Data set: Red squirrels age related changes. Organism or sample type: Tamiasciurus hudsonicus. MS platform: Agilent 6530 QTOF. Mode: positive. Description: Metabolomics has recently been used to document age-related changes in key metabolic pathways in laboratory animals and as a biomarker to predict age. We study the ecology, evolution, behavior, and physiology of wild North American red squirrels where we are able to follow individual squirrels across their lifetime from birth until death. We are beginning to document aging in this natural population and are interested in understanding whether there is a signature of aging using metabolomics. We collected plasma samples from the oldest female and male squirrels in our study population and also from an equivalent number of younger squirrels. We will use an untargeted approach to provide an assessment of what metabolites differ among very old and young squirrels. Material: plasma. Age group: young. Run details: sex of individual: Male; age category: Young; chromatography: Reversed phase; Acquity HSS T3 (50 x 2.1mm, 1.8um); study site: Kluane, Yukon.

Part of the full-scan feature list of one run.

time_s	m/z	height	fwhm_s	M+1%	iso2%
110	153.065	6.1e4	12	-	-
112	269.089	3.1e5	6	13	2
112	284.099	4.2e4	5	12	2
112	152.057	2.0e4	6	-	-
113	137.046	7.8e5	6	6	-
113	537.170	1.3e5	4	25	6
115	162.058	1.2e5	8	7	4
128	169.048	4.0e4	6	8	-
134	209.092	6.8e4	9	14	14
134	192.066	1.9e4	9	-	-
139	173.078	3.0e4	11	9	-
146	141.959	1.9e4	48	-	-
154	149.026	2.2e4	6	12	-
154	166.052	2.7e6	8	10	1
154	120.049	5.6e5	8	9	-
154	188.033	3.5e4	7	12	-
154	146.084	2.3e4	8	-	-
174	247.025	4.8e4	5	10	6
185	202.144	1.9e4	7	14	-
189	141.959	1.9e4	60	-	-
203	220.118	8.6e4	8	10	-
203	242.100	5.5e4	7	10	2
216	169.047	2.7e4	5	-	-
218	446.130	4.6e4	5	22	5
218	270.098	2.3e4	5	14	-
221	205.098	2.5e6	7	14	41
221	188.071	1.1e6	7	-	-
221	189.070	5.6e5	7	10	1
221	409.188	8.2e4	6	27	81
221	207.219	7.0e4	5	-	-
221	227.080	5.0e4	8	16	43
221	159.091	1.9e4	7	-	-
222	402.140	3.1e4	9	19	-
230	215.097	1.8e4	4	16	-
231	144.081	2.4e4	5	13	-
231	161.108	1.7e4	6	11	-
233	157.083	2.4e4	5	9	-
234	270.098	8.5e4	8	14	-
237	220.120	2.7e5	5	12	1
246	309.059	2.9e4	5	15	4
249	244.155	3.4e4	6	14	-
269	147.058	2.5e4	5	12	-
275	114.092	2.4e5	5	9	1
275	136.074	1.7e5	5	8	-
275	227.176	4.9e4	4	15	-
275	249.158	3.7e4	4	16	-
283	261.145	2.3e4	7	12	-
294	226.108	8.1e4	5	13	2
295	105.034	1.9e4	6	10	-
296	202.048	6.8e4	6	11	1
296	180.066	6.6e4	6	11	-
297	261.041	2.4e4	5	-	-
322	263.118	4.5e4	4	16	5
322	261.124	1.8e4	4	22	-
328	121.051	1.3e6	6	7	-
328	139.061	1.2e6	6	8	1
330	120.053	1.7e4	5	-	-
330	138.063	1.6e4	6	-	-
347	194.084	6.0e4	6	12	-
347	216.065	4.3e4	5	12	-
347	76.042	1.7e4	6	3	-
353	183.064	1.8e4	5	9	-
397	251.104	1.7e4	5	16	-
408	197.116	8.4e4	5	10	1
441	196.095	3.0e4	5	12	-
441	174.113	2.6e4	5	10	2
475	227.090	3.2e4	5	11	-
484	393.210	1.8e4	4	19	-
508	197.079	5.7e4	5	9	-
508	157.086	2.4e4	5	10	-
516	176.071	2.1e4	5	21	-
519	182.566	1.9e4	9	26	-
520	366.127	1.8e4	7	46	-
520	329.140	6.2e5	5	20	3
520	715.275	3.9e5	4	42	12
520	283.134	3.1e5	5	20	-
520	311.129	2.7e5	5	21	3
520	369.132	2.0e5	6	21	4
520	285.149	1.7e5	6	19	3
520	267.139	9.9e4	6	21	3
520	364.177	9.5e4	6	24	-
520	343.155	4.7e4	5	22	5
520	712.264	4.1e4	4	88	-
520	539.193	1.9e4	6	68	-
521	239.144	4.0e4	6	19	-
521	265.123	2.1e4	5	24	-
545	285.149	1.8e4	5	20	-
545	331.155	6.3e4	5	20	4
545	303.160	4.7e4	5	20	3
545	371.148	3.0e4	4	21	5
545	366.192	1.9e4	4	23	-
614	185.115	4.3e4	6	10	-
617	197.079	2.1e4	5	10	-
623	229.141	2.3e4	5	13	3
632	229.141	1.7e4	5	13	-
657	171.102	9.4e4	5	11	2
657	185.117	2.6e4	5	11	-
658	211.095	2.5e5	5	10	1
658	189.112	1.7e4	6	13	-
669	223.095	2.8e4	8	-	-
